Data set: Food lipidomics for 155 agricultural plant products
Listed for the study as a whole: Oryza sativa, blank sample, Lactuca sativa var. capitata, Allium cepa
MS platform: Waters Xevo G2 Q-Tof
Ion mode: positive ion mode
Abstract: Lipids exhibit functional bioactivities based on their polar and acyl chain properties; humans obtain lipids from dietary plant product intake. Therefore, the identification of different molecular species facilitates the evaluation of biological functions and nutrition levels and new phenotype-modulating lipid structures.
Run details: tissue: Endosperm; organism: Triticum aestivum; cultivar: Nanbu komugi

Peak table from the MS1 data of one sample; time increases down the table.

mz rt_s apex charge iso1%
188.094 812 5.9e2 - -
211.097 812 9.5e2 - -
271.157 812 7.1e2 - -
237.151 813 1.1e3 - -
171.151 813 1.1e3 - -
262.163 813 9.0e2 - -
246.170 813 8.8e2 - -
274.168 813 9.5e2 - -
167.106 813 8.0e2 - -
245.134 813 7.9e2 - -
139.076 813 7.2e2 - -
258.131 813 9.9e2 - -
151.098 813 5.9e2 - -
139.052 814 1.2e3 - -
255.194 814 6.2e2 - -
209.117 814 1.0e3 - -
213.150 814 9.1e2 - -
253.142 814 8.9e2 - -
255.200 814 6.6e2 - -
113.061 814 6.9e2 - -
190.958 814 1.5e3 - -
171.103 815 9.2e2 - -
271.153 815 6.9e2 - -
239.129 815 6.2e2 - -
185.081 815 1.1e3 - -
255.125 815 9.3e2 - -
304.175 815 7.2e2 - -
260.148 815 1.7e3 - -
199.094 815 6.9e2 - -
229.143 816 1.6e3 - -
288.182 816 1.1e3 - -
179.109 816 7.0e2 - -
190.961 816 1.6e3 - -
269.138 816 9.4e2 1 25
283.157 816 6.6e2 - -
139.071 816 8.8e2 - -
134.118 816 7.7e2 - -
229.109 816 6.4e2 - -
157.087 817 1.2e3 - -
225.111 817 1.1e3 - -
139.079 817 6.4e2 - -
269.180 817 6.2e2 - -
139.052 817 8.3e2 - -
169.118 817 1.1e3 - -
185.115 817 1.0e3 - -
245.138 817 1.4e3 - -
228.196 817 1.3e3 1 17
193.122 817 9.3e2 - -
201.115 817 8.4e2 - -
143.070 817 7.1e2 - -
119.089 817 6.9e2 - -
151.103 817 6.0e2 - -
260.151 818 1.6e3 - -
129.098 818 6.6e2 - -
155.071 818 6.2e2 - -
241.144 818 8.8e2 - -
115.078 818 6.0e2 - -
265.217 819 1.1e3 - -
167.103 819 1.0e3 - -
157.090 819 8.2e2 - -
318.192 819 6.5e2 - -
211.142 819 1.0e3 - -
239.128 819 8.4e2 - -
155.107 819 1.5e3 - -
165.089 819 9.6e2 - -
253.146 819 8.9e2 - -
279.170 819 6.0e2 - -
267.154 819 8.0e2 - -
195.130 819 7.3e2 - -
227.203 820 8.7e2 - -
255.122 820 6.4e2 - -
105.956 820 6.1e2 - -
302.195 820 6.1e2 - -
187.097 820 1.0e3 - -
187.132 820 8.3e2 - -
211.096 820 8.1e2 - -
181.122 820 7.8e2 - -
185.079 820 7.3e2 - -
241.140 820 7.4e2 - -
213.152 820 6.9e2 - -
276.143 820 6.2e2 - -
251.181 820 6.8e2 - -
157.084 821 9.9e2 - -
262.166 821 8.0e2 - -
283.152 821 7.1e2 - -
258.125 821 6.9e2 - -
271.188 821 6.8e2 - -
276.150 821 7.1e2 - -
130.157 821 7.1e2 - -
145.987 821 5.9e2 - -
274.166 821 1.1e3 - -
255.162 821 1.0e3 - -
237.168 821 8.2e2 - -
201.111 822 9.4e2 - -
109.066 822 6.3e2 - -
209.118 822 1.1e3 - -
165.092 822 6.8e2 - -
244.155 822 1.1e3 - -
251.186 822 7.8e2 - -
111.081 822 7.6e2 - -
